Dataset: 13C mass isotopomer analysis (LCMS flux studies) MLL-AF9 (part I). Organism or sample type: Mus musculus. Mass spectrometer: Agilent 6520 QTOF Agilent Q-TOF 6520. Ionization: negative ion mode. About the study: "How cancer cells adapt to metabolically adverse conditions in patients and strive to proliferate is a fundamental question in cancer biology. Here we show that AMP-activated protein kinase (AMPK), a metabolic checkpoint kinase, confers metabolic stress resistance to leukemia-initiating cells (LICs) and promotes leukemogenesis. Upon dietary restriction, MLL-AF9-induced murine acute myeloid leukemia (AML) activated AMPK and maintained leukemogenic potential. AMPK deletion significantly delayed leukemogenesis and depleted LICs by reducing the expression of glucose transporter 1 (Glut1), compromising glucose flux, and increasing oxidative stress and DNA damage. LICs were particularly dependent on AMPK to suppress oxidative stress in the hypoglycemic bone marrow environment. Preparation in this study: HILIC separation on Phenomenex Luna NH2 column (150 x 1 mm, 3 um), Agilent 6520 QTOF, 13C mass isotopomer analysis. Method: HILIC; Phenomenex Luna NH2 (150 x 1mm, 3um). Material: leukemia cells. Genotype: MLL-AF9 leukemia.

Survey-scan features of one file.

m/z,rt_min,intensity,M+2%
585.363,12.09,1.5e3,-
452.165,12.09,1.2e3,-
249.028,12.11,5.1e3,-
261.055,12.11,1.6e3,-
324.092,12.12,2.9e3,-
257.924,12.12,2.8e3,-
160.841,12.12,2.3e3,-
347.088,12.12,1.5e3,-
406.156,12.12,1.4e3,-
282.065,12.16,1.2e3,-
741.525,12.16,1.2e3,-
288.058,12.19,4.5e3,-
312.907,12.19,3.4e3,-
195.810,12.19,2.2e3,-
289.059,12.19,2.1e3,-
391.026,12.19,1.5e3,-
367.241,12.22,2.5e3,-
137.034,12.22,1.3e3,-
197.807,12.24,2.7e3,-
195.039,12.24,1.9e3,-
770.532,12.24,1.6e3,-
765.536,12.24,1.2e3,-
854.503,12.27,1.5e3,55
317.097,12.27,1.2e3,-
797.546,12.29,1.8e3,-
336.898,12.31,1.4e3,-
331.919,12.31,1.2e3,-
162.838,12.32,2.2e3,-
579.077,12.32,1.4e3,-
195.037,12.36,1.7e3,-
557.328,12.36,1.2e3,-
529.169,12.37,1.7e3,-
249.028,12.39,5.0e3,-
199.804,12.39,1.4e3,-
124.014,12.41,4.6e3,-
795.550,12.41,4.1e3,-
276.932,12.41,1.2e3,-
274.140,12.44,3.0e3,-
174.955,12.46,1.2e3,-
329.093,12.47,1.5e3,-
209.078,12.47,1.2e3,-
296.122,12.47,1.2e3,-
796.543,12.49,3.5e3,-
465.122,12.49,2.0e3,-
235.181,12.49,1.8e3,-
136.935,12.49,1.5e3,-
248.044,12.49,1.4e3,-
674.195,12.49,1.4e3,-
465.148,12.51,2.1e3,-
249.033,12.52,5.2e3,-
345.088,12.52,3.6e3,-
304.062,12.54,1.4e3,-
288.908,12.54,1.2e3,-
388.130,12.56,1.9e3,-
347.091,12.56,1.6e3,-
210.931,12.57,2.8e3,-
274.051,12.59,2.8e3,43
331.103,12.59,2.0e3,-
330.080,12.59,1.4e3,-
748.524,12.59,1.2e3,-
327.031,12.61,2.9e3,-
209.079,12.61,2.0e3,-
580.257,12.61,2.0e3,-
195.034,12.61,1.7e3,-
640.278,12.62,2.0e3,-
515.151,12.62,1.3e3,-
285.099,12.62,1.2e3,-
326.035,12.64,1.5e3,-
211.078,12.64,1.4e3,-
670.221,12.64,1.3e3,-
231.062,12.66,2.4e3,-
470.254,12.66,1.4e3,-
286.910,12.67,2.0e3,-
233.059,12.67,1.2e3,-
269.928,12.71,1.7e3,-
259.128,12.72,1.3e3,-
388.971,12.72,1.2e3,-
303.023,12.74,2.9e3,-
442.068,12.74,2.7e3,-
486.031,12.74,1.4e3,-
271.926,12.74,1.3e3,-
249.969,12.74,1.2e3,-
71.014,12.76,5.7e3,-
891.608,12.76,2.2e3,-
386.082,12.76,1.9e3,-
497.166,12.77,1.2e3,-
635.242,12.79,1.5e3,-
514.064,12.82,1.6e3,-
402.986,12.82,1.2e3,-
342.137,12.86,1.4e3,-
227.983,12.87,4.7e3,-
228.044,12.87,2.3e3,-
550.060,12.87,1.7e3,-
331.054,12.89,4.1e3,-
528.080,12.89,4.0e3,-
353.034,12.89,2.8e3,-
905.623,12.91,2.3e3,35
375.017,12.92,2.3e3,-
400.096,12.92,1.9e3,-
150.057,12.92,1.9e3,-
